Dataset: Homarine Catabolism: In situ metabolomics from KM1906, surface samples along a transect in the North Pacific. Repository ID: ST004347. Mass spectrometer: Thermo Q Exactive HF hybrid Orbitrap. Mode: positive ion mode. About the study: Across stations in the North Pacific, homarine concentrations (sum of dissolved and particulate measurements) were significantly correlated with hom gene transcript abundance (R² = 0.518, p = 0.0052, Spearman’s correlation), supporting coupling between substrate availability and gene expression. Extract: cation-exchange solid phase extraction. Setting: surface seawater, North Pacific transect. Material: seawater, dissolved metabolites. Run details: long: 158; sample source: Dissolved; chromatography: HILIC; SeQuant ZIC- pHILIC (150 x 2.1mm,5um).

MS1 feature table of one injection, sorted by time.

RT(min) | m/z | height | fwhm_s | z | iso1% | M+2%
0.25 | 131.107 | 2.1e4 | 22 | - | - | -
0.25 | 123.092 | 2.1e4 | 12 | - | - | -
0.25 | 119.086 | 1.9e4 | 12 | - | - | -
0.25 | 191.111 | 1.8e4 | 29 | - | - | -
0.25 | 213.094 | 1.6e4 | 27 | - | - | -
0.27 | 179.064 | 3.8e4 | 49 | - | - | -
0.27 | 244.264 | 2.6e4 | 88 | - | - | -
0.27 | 382.130 | 2.5e4 | 26 | - | - | -
0.27 | 382.083 | 2.0e4 | 37 | - | - | -
0.27 | 416.374 | 1.8e4 | 41 | - | - | -
0.29 | 318.300 | 2.0e4 | 54 | - | - | -
0.29 | 117.066 | 1.7e4 | 7 | - | - | -
0.29 | 157.170 | 1.7e4 | 15 | - | - | -
0.29 | 394.353 | 1.5e4 | 7 | - | - | -
0.30 | 105.045 | 4.3e4 | 19 | - | - | -
0.30 | 172.097 | 1.8e4 | 19 | - | - | -
0.30 | 227.201 | 1.6e4 | 7 | - | - | -
0.32 | 141.113 | 7.1e4 | 6 | - | - | -
0.32 | 181.014 | 2.3e4 | 11 | - | - | -
0.32 | 149.014 | 1.6e4 | 15 | - | - | -
0.32 | 111.117 | 1.6e4 | 11 | - | - | -
0.33 | 342.108 | 5.5e4 | 84 | - | - | -
0.33 | 208.935 | 2.5e4 | 7 | - | - | -
0.33 | 428.276 | 2.2e4 | 81 | - | - | -
0.33 | 382.877 | 2.0e4 | 72 | - | - | -
0.33 | 105.070 | 1.8e4 | 21 | - | - | -
0.33 | 126.066 | 1.6e4 | 8 | - | - | -
0.33 | 104.107 | 1.6e4 | 11 | - | - | -
0.33 | 424.363 | 1.5e4 | 7 | - | - | -
0.35 | 147.102 | 1.8e4 | 10 | - | - | -
0.38 | 184.038 | 2.9e4 | 68 | - | - | -
0.38 | 183.102 | 1.9e4 | 23 | - | - | -
0.38 | 112.112 | 1.6e4 | 8 | - | - | -
0.38 | 208.170 | 1.5e4 | 12 | - | - | -
0.39 | 242.223 | 2.5e4 | 22 | - | - | -
0.39 | 243.207 | 2.0e4 | 75 | - | - | -
0.39 | 154.123 | 1.5e4 | 30 | - | - | -
0.41 | 197.154 | 2.0e4 | 15 | - | - | -
0.41 | 121.101 | 1.5e4 | 19 | - | - | -
0.43 | 141.113 | 7.2e4 | 6 | - | - | -
0.43 | 251.985 | 1.8e4 | 67 | - | - | -
0.43 | 226.211 | 1.6e4 | 10 | - | - | -
0.43 | 258.280 | 1.5e4 | 6 | - | - | -
0.44 | 191.128 | 4.6e4 | 54 | - | - | -
0.44 | 60.058 | 1.7e4 | 24 | - | - | -
0.44 | 610.185 | 1.5e4 | 8 | - | - | -
0.46 | 185.117 | 2.0e4 | 8 | - | - | -
0.46 | 213.065 | 1.7e4 | 21 | - | - | -
0.47 | 127.112 | 1.6e4 | 28 | - | - | -
0.47 | 189.149 | 1.6e4 | 5 | - | - | -
0.49 | 73.085 | 8.0e4 | 21 | - | - | -
0.49 | 288.113 | 5.7e4 | 75 | - | - | -
0.49 | 255.075 | 3.0e4 | 71 | - | - | -
0.49 | 166.975 | 1.8e4 | 36 | - | - | -
0.50 | 91.030 | 7.1e4 | 102 | - | - | -
0.50 | 234.918 | 2.3e4 | 63 | - | - | -
0.50 | 209.013 | 1.8e4 | 36 | - | - | -
0.50 | 383.114 | 1.8e4 | 74 | - | - | -
0.50 | 264.160 | 1.5e4 | 30 | - | - | -
0.50 | 164.107 | 1.5e4 | 20 | - | - | -
0.52 | 84.058 | 2.5e4 | 32 | - | - | -
0.52 | 709.516 | 2.3e4 | 61 | - | - | -
0.52 | 133.064 | 1.8e4 | 14 | - | - | -
0.52 | 145.170 | 1.5e4 | 10 | - | - | -
0.54 | 82.066 | 2.0e4 | 44 | - | - | -
0.54 | 170.154 | 1.9e4 | 72 | - | - | -
0.54 | 278.212 | 1.6e4 | 5 | - | - | -
0.54 | 148.035 | 1.5e4 | 14 | - | - | -
0.57 | 202.144 | 1.6e4 | 17 | - | - | -
0.58 | 123.081 | 1.8e4 | 9 | - | - | -
0.58 | 188.128 | 1.5e4 | 11 | - | - | -
0.60 | 314.148 | 2.3e4 | 82 | - | - | -
0.60 | 75.103 | 1.8e4 | 8 | - | - | -
0.60 | 97.992 | 1.7e4 | 22 | - | - | -
0.62 | 77.039 | 2.4e4 | 45 | - | - | -
0.62 | 139.050 | 1.5e4 | 25 | - | - | -
0.63 | 304.248 | 2.4e4 | 70 | - | - | -
0.65 | 708.512 | 4.1e4 | 87 | - | - | -
0.65 | 353.936 | 2.4e4 | 33 | - | - | -
0.65 | 384.146 | 2.3e4 | 43 | - | - | -
0.65 | 334.311 | 2.0e4 | 50 | - | - | -
0.65 | 371.327 | 1.8e4 | 57 | - | - | -
0.66 | 78.956 | 1.5e4 | 24 | - | - | -
0.66 | 437.346 | 1.5e4 | 12 | - | - | -
0.66 | 83.086 | 1.5e4 | 11 | - | - | -
0.68 | 93.045 | 3.0e4 | 88 | - | - | -
0.68 | 198.149 | 1.7e4 | 12 | - | - | -
0.69 | 168.946 | 2.4e4 | 35 | - | - | -
0.69 | 150.091 | 2.2e4 | 80 | - | - | -
0.69 | 188.128 | 1.6e4 | 25 | - | - | -
0.71 | 240.171 | 1.6e4 | 17 | - | - | -
0.72 | 256.059 | 2.2e4 | 75 | - | - | -
0.72 | 225.135 | 2.0e4 | 65 | - | - | -
0.72 | 166.050 | 2.0e4 | 52 | - | - | -
0.72 | 330.264 | 1.9e4 | 32 | - | - | -
0.72 | 166.117 | 1.5e4 | 6 | - | - | -
0.74 | 399.891 | 1.8e4 | 66 | - | - | -
0.77 | 318.028 | 3.7e4 | 50 | - | - | -
0.77 | 256.166 | 2.4e4 | 38 | - | - | -
0.79 | 193.095 | 1.9e4 | 54 | - | - | -
